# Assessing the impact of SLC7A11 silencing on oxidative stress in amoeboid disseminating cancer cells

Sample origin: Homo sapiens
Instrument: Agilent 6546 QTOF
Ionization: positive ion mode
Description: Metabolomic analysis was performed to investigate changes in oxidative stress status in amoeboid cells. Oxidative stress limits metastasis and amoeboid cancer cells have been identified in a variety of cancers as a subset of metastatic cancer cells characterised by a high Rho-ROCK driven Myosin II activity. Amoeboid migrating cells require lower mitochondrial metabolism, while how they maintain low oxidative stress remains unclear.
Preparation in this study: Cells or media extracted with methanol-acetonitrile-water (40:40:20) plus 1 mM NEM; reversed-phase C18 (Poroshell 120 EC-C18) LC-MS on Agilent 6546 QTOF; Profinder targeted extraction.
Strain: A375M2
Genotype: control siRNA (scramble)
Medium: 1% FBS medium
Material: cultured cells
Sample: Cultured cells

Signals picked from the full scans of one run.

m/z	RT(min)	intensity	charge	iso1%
830.737	2.01	3.3e3	-	-
397.885	2.01	2.8e3	-	-
420.855	2.02	6.8e3	-	-
594.820	2.02	3.0e3	-	-
118.897	2.02	3.0e3	-	-
443.791	2.04	5.0e3	-	-
742.807	2.04	4.3e3	-	-
216.913	2.04	3.6e3	-	-
824.731	2.04	3.1e3	-	-
449.809	2.04	2.8e3	-	-
808.749	2.06	5.2e3	-	-
626.790	2.06	3.8e3	-	-
350.833	2.06	2.6e3	-	-
824.715	2.07	6.6e3	-	-
612.782	2.07	4.1e3	-	-
409.856	2.07	4.0e3	-	-
1044.635	2.09	3.1e3	-	-
472.799	2.09	2.6e3	-	-
394.840	2.11	5.2e3	-	-
432.819	2.11	4.1e3	-	-
401.864	2.11	3.5e3	-	-
604.810	2.11	2.6e3	-	-
202.933	2.11	2.5e3	-	-
314.877	2.12	5.3e3	-	-
332.829	2.12	4.3e3	-	-
786.778	2.12	3.9e3	-	-
427.830	2.12	3.1e3	-	-
1016.640	2.12	3.0e3	-	-
510.829	2.14	5.4e3	-	-
380.871	2.14	4.8e3	-	-
356.883	2.14	3.5e3	-	-
923.022	2.16	4.6e3	-	-
472.791	2.16	3.5e3	-	-
670.739	2.16	3.5e3	-	-
642.749	2.16	3.2e3	-	-
440.846	2.16	2.7e3	-	-
391.884	2.17	4.1e3	-	-
574.837	2.17	3.6e3	-	-
221.956	2.17	2.7e3	-	-
188.918	2.17	2.5e3	-	-
884.640	2.17	2.5e3	-	-
572.864	2.19	4.4e3	-	-
220.944	2.19	3.4e3	-	-
516.808	2.19	3.3e3	-	-
426.789	2.19	3.0e3	-	-
940.760	2.19	2.9e3	-	-
247.892	2.19	2.8e3	-	-
325.867	2.19	2.8e3	-	-
1038.619	2.19	2.5e3	-	-
818.698	2.21	4.5e3	-	-
218.949	2.21	3.6e3	-	-
358.882	2.21	3.5e3	-	-
648.773	2.21	2.6e3	-	-
654.768	2.22	6.0e3	-	-
840.692	2.22	3.3e3	-	-
620.763	2.22	3.3e3	-	-
302.902	2.22	3.0e3	-	-
314.841	2.24	4.0e3	-	-
868.678	2.24	3.2e3	-	-
348.832	2.24	2.9e3	-	-
496.800	2.24	2.5e3	-	-
1022.659	2.26	2.8e3	-	-
466.782	2.26	2.8e3	-	-
862.661	2.26	2.6e3	-	-
994.664	2.27	3.3e3	-	-
115.930	2.27	2.6e3	-	-
550.877	2.29	4.8e3	-	-
316.853	2.29	2.8e3	-	-
352.872	2.31	3.1e3	-	-
305.872	2.31	2.9e3	-	-
670.734	2.32	4.6e3	-	-
868.671	2.32	3.4e3	-	-
443.792	2.32	3.1e3	-	-
862.670	2.32	2.7e3	-	-
134.892	2.32	2.7e3	-	-
1016.640	2.34	2.7e3	-	-
594.843	2.36	4.8e3	-	-
430.824	2.36	3.0e3	-	-
634.765	2.36	2.8e3	-	-
236.909	2.37	6.2e3	-	-
321.872	2.37	5.4e3	-	-
216.921	2.37	4.7e3	-	-
252.872	2.37	4.3e3	-	-
436.820	2.37	3.7e3	-	-
676.750	2.37	2.6e3	-	-
296.916	2.39	4.7e3	-	-
664.710	2.39	2.5e3	-	-
160.964	2.39	2.5e3	-	-
846.695	2.41	4.2e3	-	-
313.883	2.41	3.8e3	-	-
962.734	2.41	3.7e3	-	-
198.911	2.41	3.0e3	-	-
136.921	2.41	2.9e3	-	-
240.892	2.41	2.5e3	-	-
742.809	2.42	5.4e3	-	-
846.696	2.42	4.5e3	-	-
216.897	2.42	4.2e3	-	-
432.822	2.42	3.9e3	-	-
226.897	2.44	6.0e3	-	-
174.877	2.44	5.3e3	-	-
628.746	2.44	2.6e3	-	-
240.920	2.44	2.5e3	-	-
648.765	2.46	4.8e3	-	-
405.851	2.46	3.0e3	-	-
862.657	2.46	2.8e3	-	-
402.861	2.46	2.8e3	-	-
390.923	2.46	2.6e3	-	-
198.918	2.47	6.8e3	-	-
206.929	2.47	6.4e3	-	-
862.662	2.47	3.9e3	-	-
334.864	2.47	3.2e3	-	-
509.818	2.47	3.2e3	-	-
940.734	2.47	3.0e3	-	-
840.680	2.49	4.5e3	-	-
333.851	2.49	3.8e3	-	-
664.720	2.49	3.7e3	-	-
616.815	2.49	3.4e3	-	-
654.779	2.49	2.7e3	-	-
220.922	2.51	4.2e3	-	-
354.864	2.51	2.9e3	-	-
940.754	2.51	2.9e3	-	-
177.974	2.51	2.5e3	-	-
134.922	2.52	3.4e3	-	-
959.983	2.52	3.1e3	-	-
222.905	2.52	3.0e3	-	-
104.107	2.52	2.8e3	-	-
967.060	2.52	2.7e3	-	-
306.890	2.54	3.5e3	-	-
305.894	2.54	2.5e3	-	-
418.867	2.56	6.6e3	-	-
808.749	2.56	4.5e3	-	-
392.882	2.56	3.5e3	-	-
402.861	2.56	2.9e3	-	-
268.918	2.56	2.9e3	-	-
274.895	2.57	3.3e3	-	-
846.709	2.59	3.3e3	-	-
574.821	2.59	3.1e3	-	-
265.885	2.59	2.7e3	-	-
340.845	2.61	4.5e3	-	-
220.944	2.61	4.5e3	-	-
508.819	2.61	2.9e3	-	-
612.792	2.61	2.7e3	-	-
620.769	2.61	2.5e3	-	-
648.753	2.62	6.4e3	-	-
332.857	2.62	4.3e3	-	-
462.842	2.62	3.9e3	-	-
102.932	2.62	3.9e3	-	-
890.664	2.62	3.0e3	-	-
421.829	2.62	2.8e3	-	-
628.753	2.62	2.5e3	-	-
413.865	2.62	2.5e3	-	-
205.912	2.64	5.6e3	-	-
178.896	2.64	4.5e3	-	-
852.703	2.64	3.0e3	-	-
686.700	2.64	2.7e3	-	-
962.740	2.64	2.5e3	-	-
923.024	2.66	3.3e3	-	-
218.949	2.66	3.1e3	-	-
686.707	2.66	3.0e3	-	-
326.867	2.67	4.1e3	-	-
225.902	2.67	4.1e3	-	-
401.864	2.67	3.1e3	-	-
824.728	2.67	3.1e3	-	-
852.714	2.67	2.8e3	-	-
177.904	2.67	2.5e3	-	-
185.892	2.69	5.0e3	-	-
380.867	2.69	4.4e3	-	-
664.725	2.69	3.7e3	-	-
436.827	2.69	3.4e3	-	-
518.794	2.69	3.1e3	-	-
590.813	2.69	3.1e3	-	-
146.165	2.69	2.9e3	-	-
680.688	2.69	2.6e3	-	-
115.930	2.69	2.6e3	-	-
510.825	2.71	4.4e3	-	-
112.112	2.71	4.1e3	-	-
298.881	2.71	3.6e3	-	-
616.824	2.71	3.3e3	-	-
676.743	2.71	3.2e3	-	-
874.702	2.71	3.0e3	-	-
302.902	2.71	3.0e3	-	-
334.865	2.71	2.9e3	-	-
766.768	2.71	2.8e3	-	-
413.850	2.72	5.2e3	-	-
824.714	2.72	4.7e3	-	-
304.874	2.72	3.3e3	-	-
574.830	2.72	3.1e3	-	-
426.789	2.72	3.1e3	-	-
940.736	2.72	2.9e3	-	-
430.850	2.72	2.8e3	-	-
112.006	2.72	2.6e3	-	-
182.927	2.74	6.4e3	-	-
288.908	2.74	3.2e3	-	-
628.763	2.74	3.1e3	-	-
748.823	2.74	2.7e3	-	-
271.916	2.76	6.1e3	-	-
266.927	2.76	5.0e3	-	-
232.890	2.76	3.8e3	-	-
126.967	2.76	3.3e3	-	-
236.886	2.76	3.3e3	-	-
240.966	2.76	3.0e3	-	-
284.889	2.76	2.9e3	-	-
244.945	2.76	2.9e3	-	-
447.796	2.76	2.7e3	-	-
331.841	2.76	2.7e3	-	-
502.821	2.76	2.6e3	-	-
1022.657	2.76	2.6e3	-	-
378.874	2.76	2.5e3	-	-
394.841	2.77	5.9e3	-	-
314.841	2.77	4.1e3	-	-
414.858	2.77	3.7e3	-	-
786.779	2.77	3.3e3	-	-
788.748	2.77	2.9e3	-	-
654.754	2.77	2.8e3	-	-
430.824	2.77	2.8e3	-	-
100.956	2.77	2.8e3	-	-
258.917	2.77	2.7e3	-	-
421.834	2.79	3.7e3	-	-
247.893	2.79	3.1e3	-	-
510.827	2.81	5.5e3	-	-
394.873	2.81	4.4e3	-	-
275.886	2.81	3.9e3	-	-
764.797	2.81	3.0e3	-	-
472.799	2.81	2.9e3	-	-
236.909	2.82	6.7e3	-	-
416.846	2.82	2.5e3	-	-
462.833	2.82	2.5e3	-	-
808.753	2.84	3.6e3	-	-
356.882	2.84	3.2e3	-	-
868.679	2.84	3.0e3	-	-
146.972	2.84	2.8e3	-	-
466.775	2.86	4.4e3	-	-
802.737	2.86	4.3e3	-	-
396.829	2.86	4.3e3	-	-
420.839	2.86	3.6e3	-	-
632.803	2.86	3.3e3	-	-
572.842	2.86	3.0e3	-	-
316.852	2.86	2.5e3	-	-
414.852	2.87	4.1e3	-	-
550.872	2.87	2.9e3	-	-
978.701	2.87	2.7e3	-	-
884.646	2.87	2.6e3	-	-
332.859	2.89	4.9e3	-	-
116.948	2.89	3.9e3	-	-
648.762	2.89	3.9e3	-	-
436.820	2.89	3.5e3	-	-
574.838	2.89	3.2e3	-	-
512.779	2.89	3.1e3	-	-
391.885	2.89	2.8e3	-	-
353.341	2.89	2.8e3	-	-
1016.654	2.89	2.7e3	-	-
786.749	2.89	2.6e3	-	-
282.903	2.91	4.5e3	-	-
818.702	2.91	3.5e3	-	-
830.738	2.91	3.1e3	-	-
402.861	2.91	3.0e3	-	-
472.782	2.91	2.7e3	-	-
670.734	2.92	5.3e3	-	-
472.792	2.92	4.6e3	-	-
518.800	2.92	3.8e3	-	-
388.840	2.92	3.7e3	-	-
698.732	2.94	6.8e3	-	-
524.811	2.94	6.6e3	-	-
654.776	2.94	4.8e3	-	-
682.760	2.94	3.7e3	-	-
442.837	2.94	3.4e3	-	-
961.959	2.94	3.4e3	-	-
660.781	2.94	3.3e3	-	-
494.779	2.94	2.9e3	-	-
960.971	2.94	2.6e3	-	-
946.663	2.94	2.6e3	-	-
636.766	2.96	3.7e3	-	-
130.141	2.96	2.9e3	-	-
832.816	2.97	6.3e3	-	-
628.856	2.97	5.5e3	-	-
846.741	2.97	4.7e3	-	-
672.819	2.97	4.6e3	-	-
604.834	2.97	4.6e3	-	-
808.796	2.97	3.3e3	-	-
890.702	2.97	3.0e3	-	-
1026.680	2.97	2.5e3	-	-
560.872	2.99	6.6e3	-	-
764.831	2.99	6.1e3	-	-
514.873	2.99	6.0e3	-	-
650.846	2.99	6.0e3	-	-
1102.724	2.99	5.8e3	-	-
696.842	2.99	5.6e3	-	-
900.808	2.99	5.4e3	-	-
1170.709	2.99	5.1e3	-	-
492.880	2.99	5.0e3	-	-
846.748	2.99	4.9e3	-	-
892.748	2.99	4.6e3	-	-
574.796	2.99	4.5e3	-	-
990.782	2.99	4.4e3	-	-
468.860	2.99	4.0e3	-	-
982.723	2.99	4.0e3	-	-
174.937	2.99	4.0e3	-	-
968.785	2.99	3.9e3	-	-
158.972	2.99	2.7e3	-	-
710.769	3.01	6.7e3	-	-
922.795	3.01	6.4e3	-	-
438.827	3.01	6.2e3	-	-
370.840	3.01	5.5e3	-	-
778.758	3.01	5.3e3	-	-
1050.712	3.01	5.2e3	-	-
824.760	3.01	5.1e3	-	-
400.871	3.01	4.9e3	-	-
900.798	3.01	4.6e3	-	-
960.734	3.01	4.5e3	-	-
356.908	3.01	4.2e3	-	-
122.924	3.01	3.6e3	-	-
740.807	3.01	3.5e3	-	-
258.898	3.01	3.3e3	-	-
1028.713	3.01	2.7e3	-	-
244.921	3.01	2.6e3	-	-
914.733	3.02	5.9e3	-	-
506.816	3.02	5.4e3	-	-
772.740	3.02	5.1e3	-	-
642.786	3.02	4.2e3	-	-
197.127	3.02	3.6e3	-	-
840.724	3.02	3.5e3	-	-
884.687	3.02	3.4e3	-	-
604.826	3.02	3.2e3	-	-
352.873	3.02	2.9e3	-	-
332.873	3.02	2.8e3	-	-
636.775	3.02	2.8e3	-	-
930.694	3.02	2.7e3	-	-
546.794	3.04	6.2e3	-	-
704.751	3.04	6.0e3	-	-
342.838	3.04	4.1e3	-	-
500.793	3.04	4.0e3	-	-
160.180	3.04	3.8e3	-	-
614.781	3.04	3.8e3	-	-
568.782	3.04	3.6e3	-	-
682.767	3.04	3.6e3	-	-
175.118	3.04	3.5e3	-	-
364.823	3.04	3.5e3	-	-
726.739	3.04	3.3e3	-	-
494.782	3.04	3.1e3	-	-
290.897	3.04	3.1e3	-	-
536.835	3.04	2.5e3	-	-
750.749	3.04	2.5e3	-	-
320.851	3.06	6.8e3	-	-
676.750	3.06	4.0e3	-	-
310.890	3.06	3.7e3	-	-
788.702	3.06	3.0e3	-	-
282.904	3.06	2.6e3	-	-
266.927	3.06	2.5e3	-	-
632.787	3.07	5.5e3	-	-
472.792	3.07	5.4e3	-	-
420.856	3.07	5.0e3	-	-
109.943	3.07	4.9e3	-	-
252.872	3.07	4.2e3	-	-
648.751	3.07	4.1e3	-	-
282.892	3.07	4.1e3	-	-
268.915	3.07	4.0e3	-	-
670.739	3.07	3.6e3	-	-
212.880	3.07	3.3e3	-	-
110.008	3.07	2.9e3	-	-
110.071	3.07	2.9e3	-	-
638.808	3.07	2.7e3	-	-
604.789	3.09	6.2e3	-	-
117.931	3.09	5.9e3	-	-
654.771	3.09	5.8e3	-	-
239.966	3.09	5.7e3	-	-
610.805	3.09	5.6e3	-	-
450.814	3.09	5.6e3	-	-
126.936	3.09	4.9e3	-	-
372.870	3.09	4.9e3	-	-
626.771	3.09	4.3e3	-	-
218.910	3.09	4.2e3	-	-
554.797	3.09	4.0e3	-	-
118.946	3.09	3.5e3	-	-
216.922	3.09	3.4e3	-	-
271.916	3.09	3.1e3	-	-
444.799	3.09	3.1e3	-	-
570.768	3.09	3.0e3	-	-
943.983	3.09	3.0e3	-	-
802.725	3.09	2.8e3	-	-
576.781	3.09	2.6e3	-	-
532.818	3.11	6.2e3	-	-
164.929	3.11	5.8e3	-	-
166.958	3.11	5.8e3	-	-
526.804	3.11	5.2e3	-	-
362.874	3.11	5.2e3	-	-
318.898	3.11	5.1e3	-	-
510.828	3.11	4.9e3	-	-
134.892	3.11	4.3e3	-	-
548.780	3.11	4.2e3	-	-
378.841	3.11	4.1e3	-	-
576.788	3.11	4.0e3	-	-
572.856	3.11	3.7e3	-	-
410.818	3.11	3.7e3	-	-
265.023	3.11	3.6e3	-	-
786.770	3.11	3.5e3	-	-
554.808	3.11	3.5e3	-	-
174.877	3.11	3.3e3	-	-
332.828	3.11	2.9e3	-	-
200.900	3.11	2.6e3	-	-
256.889	3.12	6.5e3	-	-
